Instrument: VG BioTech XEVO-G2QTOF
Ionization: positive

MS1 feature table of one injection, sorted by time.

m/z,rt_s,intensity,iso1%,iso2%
383.110,261,5.0e2,-,-
679.140,261,2.9e2,-,-
171.148,261,2.8e2,-,-
112.017,261,2.7e2,-,-
229.974,262,3.0e2,-,-
1181.298,262,3.5e2,-,-
182.987,262,2.9e2,-,-
141.961,262,3.5e2,-,-
469.187,262,2.9e2,-,-
128.953,263,2.9e2,-,-
469.181,263,3.5e2,-,-
379.048,263,4.9e2,-,-
130.966,264,6.0e2,-,-
141.958,264,3.5e2,-,-
154.988,264,2.8e2,-,-
112.018,264,3.3e2,-,-
141.961,265,4.0e2,-,-
469.180,265,3.4e2,-,-
340.083,265,4.6e2,-,-
182.985,266,3.4e2,-,-
141.958,266,3.8e2,-,-
191.035,266,3.3e2,-,-
207.141,266,3.6e2,-,-
340.078,267,3.2e2,-,-
469.182,267,3.0e2,-,-
199.988,267,3.7e2,-,-
559.199,267,4.8e2,-,-
171.993,267,3.3e2,-,-
517.129,267,3.0e2,-,-
169.978,267,2.7e2,-,-
171.149,267,2.6e2,-,-
112.019,267,3.6e2,-,-
325.107,267,3.5e2,-,-
154.991,267,3.4e2,-,-
209.159,267,3.3e2,-,-
159.966,267,3.1e2,-,-
158.002,267,4.7e2,-,-
231.049,267,4.3e2,-,-
279.093,267,3.2e2,-,-
182.988,268,2.9e2,-,-
317.050,268,5.8e2,-,-
559.202,268,4.6e2,-,-
209.152,268,3.6e2,-,-
517.136,268,3.1e2,-,-
541.190,268,3.6e2,-,-
127.039,268,3.4e2,-,-
339.110,268,2.7e2,-,-
112.015,268,3.3e2,-,-
340.081,268,4.0e2,-,-
199.990,269,2.9e2,-,-
237.113,269,5.0e2,-,-
648.121,269,4.0e2,-,-
113.963,270,2.9e2,-,-
339.104,270,2.7e2,-,-
340.081,271,3.6e2,-,-
207.141,271,3.0e2,-,-
191.147,271,2.9e2,-,-
472.171,271,2.9e2,-,-
158.001,271,4.4e2,-,-
209.155,271,3.1e2,-,-
199.990,272,4.2e2,-,-
141.960,272,3.7e2,-,-
171.147,272,3.2e2,-,-
472.159,272,3.6e2,-,-
340.079,272,2.9e2,-,-
158.008,272,3.1e2,-,-
128.952,273,2.8e2,-,-
176.111,274,2.8e2,-,-
207.139,274,3.7e2,-,-
425.154,274,3.3e2,-,-
199.987,275,3.0e2,-,-
487.126,275,2.8e2,-,-
141.960,276,3.0e2,-,-
279.097,276,3.8e2,-,-
182.986,276,4.6e2,-,-
171.147,276,2.7e2,-,-
335.062,276,5.5e2,-,-
156.969,276,2.9e2,-,-
578.245,276,2.8e2,-,-
154.989,277,2.7e2,-,-
317.054,277,2.6e2,-,-
231.051,278,4.4e2,-,-
388.152,278,2.9e2,-,-
409.092,278,2.9e2,-,-
388.165,278,3.9e2,-,-
409.086,278,2.9e2,-,-
207.104,278,2.7e2,-,-
425.121,278,3.1e2,-,-
133.102,278,5.1e2,-,-
128.950,278,5.0e2,-,-
179.107,279,2.7e2,-,-
339.109,279,2.7e2,-,-
182.985,279,4.4e2,-,-
133.105,279,2.8e2,-,-
502.166,279,3.5e2,-,-
171.149,279,2.9e2,-,-
141.960,280,3.6e2,-,-
199.990,280,2.7e2,-,-
149.046,280,2.9e2,-,-
631.148,280,3.6e2,-,-
466.107,280,2.7e2,-,-
112.018,281,5.4e2,-,-
592.175,281,3.8e2,-,-
222.099,281,3.7e2,-,-
610.215,281,2.8e2,-,-
130.009,281,2.8e2,-,-
207.139,281,6.5e2,-,-
647.132,281,4.4e2,-,-
192.067,281,2.8e2,-,-
182.985,282,4.0e2,-,-
631.136,282,3.0e2,-,-
236.170,282,3.2e2,-,-
465.099,283,3.3e2,-,-
647.119,283,5.0e2,-,-
182.990,283,3.6e2,-,-
154.990,283,2.8e2,-,-
158.003,283,4.2e2,-,-
169.976,284,2.7e2,-,-
236.167,284,2.8e2,-,-
199.986,284,2.6e2,-,-
205.123,285,4.8e2,-,-
141.957,285,3.0e2,-,-
647.125,286,6.1e2,29,14
169.977,286,2.7e2,-,-
199.989,286,3.1e2,-,-
112.020,286,3.8e2,-,-
236.165,286,2.8e2,-,-
207.067,286,4.8e2,-,-
575.180,286,3.5e2,-,-
199.991,287,3.2e2,-,-
236.170,287,2.7e2,-,-
113.964,287,2.9e2,-,-
128.954,288,3.3e2,-,-
647.120,288,3.4e2,-,-
199.988,288,3.3e2,-,-
647.129,289,3.4e2,-,-
169.979,289,3.1e2,-,-
647.140,290,2.9e2,-,-
171.993,290,2.8e2,-,-
154.989,290,2.6e2,-,-
128.951,290,4.0e2,-,-
182.985,290,5.0e2,-,-
647.122,291,3.1e2,-,-
199.989,291,3.9e2,-,-
128.949,291,3.8e2,-,-
171.994,292,3.5e2,-,-
236.167,292,3.0e2,-,-
171.149,293,2.6e2,-,-
647.132,293,3.6e2,41,-
191.144,293,3.1e2,-,-
158.003,294,4.3e2,-,-
182.988,294,3.4e2,-,-
370.124,295,4.9e2,-,-
809.325,296,3.8e2,-,-
335.058,296,3.7e2,-,-
154.990,296,3.9e2,-,-
592.181,296,4.0e2,-,-
747.333,296,2.7e2,-,-
351.108,296,6.3e2,21,-
182.985,296,4.6e2,-,-
335.063,297,3.8e2,-,-
457.211,297,3.4e2,-,-
127.039,297,2.6e2,-,-
169.977,297,3.1e2,-,-
209.150,297,3.9e2,-,-
154.994,297,2.9e2,-,-
113.963,298,2.8e2,-,-
182.984,298,4.5e2,-,-
647.116,298,2.7e2,57,-
335.059,299,3.4e2,-,-
159.964,299,2.9e2,-,-
236.173,299,2.6e2,-,-
158.003,299,4.3e2,-,-
279.095,299,2.7e2,-,-
171.994,301,3.7e2,-,-
169.979,301,2.6e2,-,-
133.103,301,3.3e2,-,-
141.958,301,4.1e2,-,-
112.018,301,5.5e2,-,-
128.953,301,3.7e2,-,-
207.065,302,2.9e2,-,-
647.126,302,4.1e2,-,-
207.160,302,6.4e2,-,-
209.156,302,2.6e2,-,-
495.161,302,4.4e2,-,-
151.097,302,3.2e2,-,-
421.185,302,3.0e2,-,-
169.978,302,2.8e2,-,-
133.100,303,4.1e2,-,-
199.985,303,3.2e2,-,-
156.966,303,2.7e2,-,-
171.992,303,2.9e2,-,-
457.199,303,4.4e2,-,-
457.207,303,4.9e2,-,-
184.986,303,3.4e2,-,-
130.007,303,3.2e2,-,-
128.948,303,2.7e2,-,-
158.002,304,4.4e2,-,-
279.094,304,3.1e2,-,-
154.991,304,3.3e2,-,-
